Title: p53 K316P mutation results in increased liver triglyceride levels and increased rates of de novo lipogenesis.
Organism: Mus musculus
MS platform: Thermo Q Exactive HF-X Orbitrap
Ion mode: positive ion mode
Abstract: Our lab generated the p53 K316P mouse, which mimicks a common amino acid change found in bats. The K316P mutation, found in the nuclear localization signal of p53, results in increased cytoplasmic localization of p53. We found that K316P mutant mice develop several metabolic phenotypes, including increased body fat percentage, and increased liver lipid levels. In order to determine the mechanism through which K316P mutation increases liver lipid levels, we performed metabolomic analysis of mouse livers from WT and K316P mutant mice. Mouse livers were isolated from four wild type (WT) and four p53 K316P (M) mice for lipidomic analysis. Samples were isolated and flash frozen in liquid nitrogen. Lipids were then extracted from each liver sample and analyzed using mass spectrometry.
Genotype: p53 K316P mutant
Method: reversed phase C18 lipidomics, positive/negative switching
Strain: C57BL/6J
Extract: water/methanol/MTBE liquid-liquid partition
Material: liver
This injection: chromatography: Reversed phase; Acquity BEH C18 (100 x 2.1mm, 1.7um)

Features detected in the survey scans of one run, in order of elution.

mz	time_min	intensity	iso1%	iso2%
346.333	3.71	9.9e5	-	-
538.351	3.71	6.8e5	-	-
509.335	3.71	6.5e5	-	-
280.264	3.73	2.1e7	20	2
263.237	3.73	7.3e6	21	2
245.227	3.73	3.0e6	20	-
480.309	3.73	2.8e6	27	-
559.520	3.73	2.3e6	40	9
286.272	3.73	2.1e6	20	-
302.246	3.73	1.2e6	22	-
339.290	3.73	7.7e5	26	-
540.367	3.77	1.2e6	36	-
563.266	3.82	1.2e6	41	-
480.345	3.82	5.4e5	28	-
547.520	3.94	5.0e5	43	-
482.361	3.97	3.6e6	31	4
510.356	4.03	9.0e6	28	5
268.264	4.03	5.5e6	19	2
644.496	4.03	7.4e5	-	-
804.605	4.03	4.4e5	42	-
508.377	4.10	1.2e6	31	-
504.405	4.14	7.2e5	32	-
620.410	4.16	4.6e5	37	-
358.368	4.18	1.4e6	29	-
650.440	4.18	8.7e5	40	-
672.526	4.24	5.0e5	39	-
435.395	4.28	9.8e5	32	-
269.227	4.33	8.6e5	19	-
628.500	4.33	4.6e5	-	-
388.394	4.35	1.0e6	-	-
428.374	4.37	9.4e6	28	4
298.347	4.41	3.6e6	20	-
511.520	4.41	1.7e6	-	-
584.474	4.41	4.5e5	-	-
454.389	4.43	4.6e6	33	5
446.360	4.43	4.8e5	-	-
413.267	4.46	5.3e5	-	-
512.523	4.48	6.5e5	-	-
950.699	4.48	4.8e5	43	-
590.475	4.50	1.2e6	48	-
589.464	4.50	7.5e5	-	-
297.290	4.52	1.6e6	21	-
906.672	4.52	7.5e5	-	-
316.321	4.52	7.3e5	-	-
1194.904	4.52	6.2e5	-	-
404.313	4.52	5.4e5	-	-
537.535	4.55	9.4e6	37	7
284.331	4.55	8.4e6	17	-
770.637	4.55	1.3e6	-	-
228.196	4.55	6.2e5	-	-
540.448	4.55	5.7e5	-	-
1052.766	4.55	4.8e5	-	-
588.459	4.57	1.5e6	-	-
569.560	4.57	1.1e6	45	-
287.286	4.57	1.1e6	-	-
790.522	4.57	1.0e6	-	-
218.708	4.57	8.8e5	-	-
1136.861	4.57	8.6e5	-	-
406.368	4.57	7.0e5	-	-
558.488	4.57	5.7e5	-	-
920.689	4.57	4.9e5	-	-
1311.990	4.57	4.4e5	-	-
613.492	4.60	1.2e6	-	-
1078.820	4.60	7.0e5	-	-
630.490	4.60	6.6e5	-	-
1020.777	4.60	6.4e5	-	-
862.647	4.60	6.1e5	-	-
361.253	4.60	5.3e5	-	-
846.755	4.60	4.5e5	-	-
289.291	4.62	2.3e6	-	-
756.622	4.62	7.8e5	-	-
964.713	4.62	6.7e5	-	-
429.288	4.62	5.5e5	-	-
270.316	4.65	1.3e6	-	-
636.517	4.65	1.2e6	47	-
218.713	4.65	1.1e6	-	-
532.472	4.65	9.2e5	49	-
480.405	4.65	8.0e5	-	-
506.328	4.65	4.7e5	-	-
449.373	4.65	4.6e5	-	-
268.263	4.67	3.1e6	26	-
647.499	4.67	1.6e6	47	-
818.618	4.67	8.7e5	-	-
280.097	4.67	7.2e5	-	-
622.407	4.67	6.8e5	-	-
1252.945	4.67	6.7e5	66	-
209.190	4.67	6.3e5	-	-
754.607	4.67	6.3e5	-	-
423.231	4.67	5.3e5	-	-
591.508	4.67	5.1e5	-	-
1137.865	4.67	4.7e5	-	-
258.110	4.67	4.3e5	-	-
546.353	4.69	2.0e7	26	5
975.373	4.69	1.9e7	85	65
506.361	4.69	9.1e6	31	8
314.342	4.69	4.5e6	33	-
1016.400	4.69	4.2e6	76	70
487.280	4.69	4.1e6	22	-
562.327	4.69	3.5e6	32	-
1571.099	4.69	2.2e6	101	46
264.269	4.69	1.8e6	-	-
637.340	4.69	1.3e6	43	-
1074.696	4.69	9.9e5	73	-
578.290	4.69	8.7e5	-	-
596.525	4.69	8.2e5	-	-
1100.648	4.69	7.8e5	-	-
614.266	4.69	7.7e5	-	-
360.362	4.69	7.4e5	-	-
663.474	4.69	6.4e5	-	-
1498.731	4.69	6.4e5	-	-
205.195	4.69	6.3e5	-	-
524.153	4.69	5.8e5	-	-
608.323	4.69	5.4e5	-	-
758.569	4.69	4.7e5	-	-
700.558	4.69	4.4e5	-	-
265.253	4.72	3.0e7	22	2
247.242	4.72	1.6e7	21	4
240.232	4.72	5.7e6	17	-
226.216	4.72	5.0e6	21	-
1069.718	4.72	3.8e6	52	-
212.201	4.72	3.7e6	22	-
653.283	4.72	3.5e6	36	-
240.269	4.72	3.2e6	20	-
382.204	4.72	2.8e6	31	-
388.394	4.72	1.4e6	37	-
366.232	4.72	1.3e6	-	-
624.295	4.72	1.2e6	30	-
1101.652	4.72	9.9e5	-	-
548.468	4.72	8.4e5	-	-
551.331	4.72	8.2e5	-	-
623.289	4.72	7.2e5	-	-
530.380	4.72	6.9e5	-	-
1008.740	4.72	6.0e5	58	-
962.736	4.72	6.0e5	-	-
619.312	4.72	5.7e5	-	-
574.484	4.72	5.6e5	-	-
592.346	4.72	5.6e5	-	-
1310.986	4.72	5.3e5	-	-
223.206	4.72	5.2e5	-	-
318.300	4.72	5.2e5	-	-
934.552	4.72	5.1e5	-	-
770.601	4.72	4.8e5	-	-
636.250	4.72	4.5e5	-	-
288.287	4.74	1.1e7	-	-
304.261	4.74	1.1e7	20	-
646.278	4.74	1.2e6	-	-
1073.750	4.74	1.2e6	69	-
396.256	4.74	8.9e5	-	-
774.594	4.74	7.7e5	-	-
433.379	4.74	7.2e5	-	-
585.533	4.74	6.8e5	-	-
372.175	4.74	6.8e5	-	-
771.642	4.74	6.4e5	-	-
876.663	4.74	5.8e5	-	-
298.274	4.74	4.8e5	-	-
740.591	4.74	4.7e5	-	-
550.387	4.76	7.4e6	33	-
616.513	4.76	1.3e6	-	-
1093.770	4.76	4.6e5	-	-
589.493	4.79	1.3e6	-	-
768.623	4.79	1.2e6	51	-
558.488	4.79	5.2e5	-	-
784.618	4.79	4.4e5	-	-
459.356	4.81	7.2e5	-	-
310.311	4.81	7.1e5	-	-
730.567	4.81	5.5e5	-	-
611.476	4.86	1.8e6	40	-
742.606	4.86	4.5e5	-	-
437.194	4.88	6.7e5	-	-
1194.904	4.88	5.1e5	-	-
575.284	4.88	4.6e5	-	-
617.523	4.91	9.3e6	34	7
633.492	4.91	6.2e5	-	-
637.520	4.91	4.7e5	-	-
482.324	4.93	9.5e6	28	5
615.508	4.93	3.8e6	-	-
341.305	4.93	2.6e6	24	-
504.306	4.93	1.7e6	26	-
526.289	4.93	1.0e6	24	-
614.474	4.93	9.2e5	-	-
464.314	4.93	5.8e5	-	-
609.521	4.93	4.9e5	-	-
629.487	4.95	2.0e6	44	-
308.295	4.95	1.6e6	27	-
291.268	4.95	5.2e5	-	-
276.157	4.95	4.5e5	-	-
270.279	4.98	2.1e7	17	2
637.306	4.98	3.1e6	39	-
551.551	4.98	2.3e6	42	-
296.295	4.98	2.0e6	21	-
918.577	4.98	5.4e5	63	-
700.314	4.98	5.0e5	-	-
604.493	4.98	4.5e5	-	-
473.372	5.00	3.8e6	28	-
654.332	5.00	5.5e5	-	-
1052.768	5.00	4.5e5	-	-
451.390	5.02	7.3e5	43	-
460.377	5.02	4.8e5	-	-
386.326	5.02	4.4e5	-	-
418.329	5.07	1.4e6	31	-
